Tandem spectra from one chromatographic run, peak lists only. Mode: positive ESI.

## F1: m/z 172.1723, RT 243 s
97.102[7]
109.941[5]
125.030[10]
131.933[9]
141.032[8]
143.019[6]
147.944[5]
148.026[4]
150.015[6]
172.170[100]

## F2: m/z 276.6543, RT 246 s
95.086[53]
97.104[53]
123.125[45]
149.021[44]
178.050[73]
180.016[55]
180.956[48]
186.191[55]
187.150[42]
216.993[48]
228.983[100]
243.886[56]
258.100[45]
270.968[81]

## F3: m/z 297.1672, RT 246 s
116.997[39]
125.002[44]
170.919[47]
184.074[92]
190.964[41]
214.943[51]
228.946[39]
240.103[60]
240.244[53]
256.006[94]
272.028[44]
275.017[41]
277.158[100]
286.159[64]

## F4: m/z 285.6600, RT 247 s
139.038[33]
149.011[39]
167.045[68]
184.076[100]
198.971[55]
207.029[30]
217.135[48]
226.115[50]
228.981[69]
238.111[30]
266.002[35]
276.899[30]
277.137[62]
277.160[57]

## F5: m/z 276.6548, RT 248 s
95.088[62]
123.110[87]
136.927[87]
149.028[82]
153.987[64]
184.074[74]
206.997[59]
227.032[72]
239.990[77]
244.027[82]
268.146[95]
270.964[100]
272.970[74]
275.123[82]

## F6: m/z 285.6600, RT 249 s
137.028[30]
157.975[40]
162.937[33]
168.086[31]
198.975[31]
210.969[71]
212.110[100]
212.144[42]
226.017[27]
231.219[42]
267.180[27]
268.150[45]
268.258[33]
268.295[32]

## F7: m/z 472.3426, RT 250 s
79.055[5]
81.070[8]
84.049[5]
138.092[6]
144.103[10]
187.142[7]
225.045[6]
233.012[5]
343.194[5]
355.070[5]
360.873[6]
431.454[6]
450.171[5]
472.342[100]

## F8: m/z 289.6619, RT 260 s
87.107[59]
110.106[49]
131.001[70]
148.113[65]
167.147[54]
184.080[46]
196.927[51]
214.159[62]
240.106[100]
245.201[46]
256.006[63]
262.152[93]
265.127[44]
268.969[59]

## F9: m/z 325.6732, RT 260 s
104.108[17]
139.036[18]
152.064[19]
158.109[18]
180.959[17]
184.073[30]
207.120[14]
216.980[14]
244.074[14]
258.041[19]
276.954[15]
281.144[36]
290.162[100]
310.664[23]

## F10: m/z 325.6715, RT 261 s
133.058[25]
149.018[24]
172.944[18]
184.075[61]
197.985[20]
249.944[25]
252.852[37]
276.023[21]
280.862[21]
281.076[20]
281.157[19]
290.168[100]
310.315[49]
313.155[20]

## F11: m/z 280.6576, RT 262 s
82.027[40]
118.922[62]
131.000[69]
139.033[76]
149.011[65]
162.958[39]
180.956[61]
184.070[56]
198.970[52]
210.969[100]
216.983[98]
228.984[54]
242.280[51]
272.164[44]

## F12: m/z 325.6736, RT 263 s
102.055[65]
104.109[74]
105.885[76]
106.055[97]
130.038[71]
229.087[100]
229.952[82]
244.025[65]
244.892[85]
262.973[65]
277.021[82]
285.067[62]
292.010[74]
301.673[76]

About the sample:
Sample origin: Mus musculus
Instrument: Bruker impact HD (Q-TOF)
Time: embryonic day 17.5
Material: fetal brain
Study: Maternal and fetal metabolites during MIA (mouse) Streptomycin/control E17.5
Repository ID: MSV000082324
